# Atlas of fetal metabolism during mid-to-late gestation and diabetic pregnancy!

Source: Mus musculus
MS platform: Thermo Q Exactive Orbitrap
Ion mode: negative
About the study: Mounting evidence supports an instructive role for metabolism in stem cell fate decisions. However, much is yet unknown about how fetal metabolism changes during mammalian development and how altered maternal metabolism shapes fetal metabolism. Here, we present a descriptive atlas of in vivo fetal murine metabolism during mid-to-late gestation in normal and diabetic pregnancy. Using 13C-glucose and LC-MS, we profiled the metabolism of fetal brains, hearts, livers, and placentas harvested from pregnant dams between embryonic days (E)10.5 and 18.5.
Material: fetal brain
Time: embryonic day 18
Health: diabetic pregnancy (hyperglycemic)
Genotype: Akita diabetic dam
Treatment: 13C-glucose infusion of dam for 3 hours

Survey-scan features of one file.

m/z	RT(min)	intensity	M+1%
90.952	1.48	5.6e4	-
335.151	1.53	1.9e5	-
88.061	1.53	1.9e5	-
485.406	1.53	1.7e5	-
299.257	1.53	1.5e5	-
267.091	1.53	1.5e5	-
814.521	1.53	1.4e5	-
285.221	1.53	1.4e5	-
772.525	1.53	1.3e5	57
401.288	1.53	1.3e5	-
259.245	1.53	1.2e5	-
91.176	1.53	1.2e5	-
336.326	1.53	1.1e5	-
326.145	1.53	9.6e4	-
421.224	1.53	9.5e4	-
400.304	1.53	9.4e4	-
88.172	1.53	9.0e4	-
307.193	1.53	8.3e4	-
91.287	1.53	7.3e4	-
485.138	1.53	7.1e4	-
85.170	1.53	6.3e4	-
341.268	1.53	6.1e4	-
70.816	1.53	6.1e4	-
239.058	1.58	1.9e5	-
305.247	1.58	1.8e5	-
255.185	1.58	1.8e5	-
271.226	1.58	1.8e5	-
293.177	1.58	1.7e5	-
329.268	1.58	1.7e5	-
283.314	1.58	1.5e5	-
848.595	1.58	1.4e5	-
307.274	1.58	1.3e5	-
248.079	1.58	1.3e5	-
270.207	1.58	1.2e5	-
269.138	1.58	1.2e5	-
315.216	1.58	1.1e5	-
91.242	1.58	1.1e5	-
278.196	1.58	1.0e5	-
278.260	1.58	9.5e4	-
70.317	1.58	9.2e4	-
313.077	1.58	8.7e4	-
485.201	1.58	8.6e4	-
431.134	1.58	7.8e4	-
261.251	1.58	7.6e4	-
291.123	1.58	7.0e4	-
298.237	1.63	2.0e5	-
326.268	1.63	2.0e5	-
255.246	1.63	1.7e5	-
227.290	1.63	1.5e5	-
322.237	1.63	1.5e5	-
255.340	1.63	1.4e5	-
817.538	1.63	1.3e5	-
323.268	1.63	1.2e5	-
463.163	1.63	1.1e5	-
524.296	1.63	1.0e5	-
313.237	1.63	1.0e5	-
255.205	1.63	1.0e5	-
346.175	1.63	1.0e5	-
340.284	1.63	7.6e4	-
250.143	1.63	4.6e4	-
872.589	1.63	4.5e4	-
341.279	1.68	1.8e5	-
211.132	1.68	1.2e5	-
401.158	1.68	1.1e5	-
421.153	1.68	1.1e5	-
348.229	1.68	1.0e5	-
619.285	1.68	1.0e5	-
309.171	1.68	9.2e4	-
339.263	1.68	8.4e4	-
373.167	1.68	8.3e4	-
377.198	1.68	6.6e4	-
524.275	1.73	2.0e5	-
324.216	1.73	1.8e5	-
323.232	1.73	1.7e5	-
280.224	1.73	1.7e5	-
599.317	1.73	1.6e5	-
210.148	1.73	1.5e5	-
281.217	1.73	1.4e5	-
290.211	1.73	1.3e5	-
436.281	1.73	1.3e5	-
346.214	1.73	1.2e5	-
525.278	1.73	1.1e5	-
139.111	1.73	9.2e4	-
280.332	1.73	9.1e4	-
330.263	1.73	9.1e4	-
362.208	1.73	9.1e4	-
322.201	1.73	8.5e4	-
720.893	1.73	7.8e4	-
273.169	1.73	4.5e4	-
242.175	1.77	1.9e5	-
155.106	1.77	1.8e5	-
184.133	1.77	1.4e5	-
478.290	1.77	1.4e5	-
280.306	1.77	1.2e5	-
257.138	1.77	1.2e5	-
141.090	1.77	1.1e5	-
91.176	1.77	9.0e4	-
169.122	1.77	8.7e4	-
185.117	1.77	8.6e4	-
224.128	1.77	8.5e4	-
